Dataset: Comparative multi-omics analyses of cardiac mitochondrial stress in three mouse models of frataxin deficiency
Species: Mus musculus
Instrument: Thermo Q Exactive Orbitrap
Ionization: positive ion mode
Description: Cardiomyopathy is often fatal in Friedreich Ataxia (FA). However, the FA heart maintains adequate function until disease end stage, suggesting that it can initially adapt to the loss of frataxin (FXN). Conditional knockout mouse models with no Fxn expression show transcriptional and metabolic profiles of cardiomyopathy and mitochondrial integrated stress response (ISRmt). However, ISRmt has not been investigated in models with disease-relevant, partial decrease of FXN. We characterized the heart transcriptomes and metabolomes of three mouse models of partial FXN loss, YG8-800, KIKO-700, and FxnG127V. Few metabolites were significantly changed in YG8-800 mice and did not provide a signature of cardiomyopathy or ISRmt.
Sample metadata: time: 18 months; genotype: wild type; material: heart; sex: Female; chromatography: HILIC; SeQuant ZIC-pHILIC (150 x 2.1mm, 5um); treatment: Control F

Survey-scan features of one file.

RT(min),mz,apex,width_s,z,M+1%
15.11,247.179,8.0e4,22,-,-
15.15,260.172,7.9e4,23,-,-
15.15,123.594,6.5e4,9,-,-
15.15,166.052,4.6e4,76,-,-
15.17,306.075,1.1e5,17,-,-
15.17,248.187,6.1e4,23,-,-
15.17,246.171,5.7e4,23,-,-
15.17,207.077,3.2e4,206,-,-
15.20,328.057,3.4e4,13,-,-
15.26,446.084,3.7e4,17,-,-
15.28,424.102,1.8e5,14,1,16
15.33,486.063,3.0e5,17,1,16
15.33,123.060,3.2e4,29,-,-
15.35,487.213,6.6e4,18,-,-
15.35,584.042,3.7e4,17,-,-
15.37,508.046,7.0e4,18,-,-
15.44,159.611,1.2e5,11,-,-
15.46,259.961,6.5e4,56,-,-
15.50,325.161,1.4e5,20,-,-
15.50,122.077,3.9e4,34,-,-
15.50,340.019,3.6e4,12,-,-
15.57,298.944,3.8e4,47,-,-
15.59,120.102,4.1e4,291,-,-
15.61,122.078,3.5e4,125,-,-
15.66,174.124,6.3e4,18,-,-
15.66,146.118,5.6e4,358,-,-
15.66,166.051,5.1e4,46,-,-
15.70,122.077,3.8e4,132,-,-
15.70,99.092,3.5e4,28,-,-
15.72,158.165,2.6e5,83,1,11
15.72,157.097,5.7e4,351,-,-
15.72,147.121,5.5e4,17,-,-
15.72,180.102,5.1e4,328,-,-
15.72,217.107,5.0e4,341,-,-
15.72,203.223,4.2e4,25,-,-
15.72,162.066,3.7e4,291,-,-
15.72,147.103,3.3e4,14,-,-
15.72,222.112,3.3e4,110,-,-
15.74,215.223,2.5e5,54,1,11
15.74,74.071,1.6e5,95,-,-
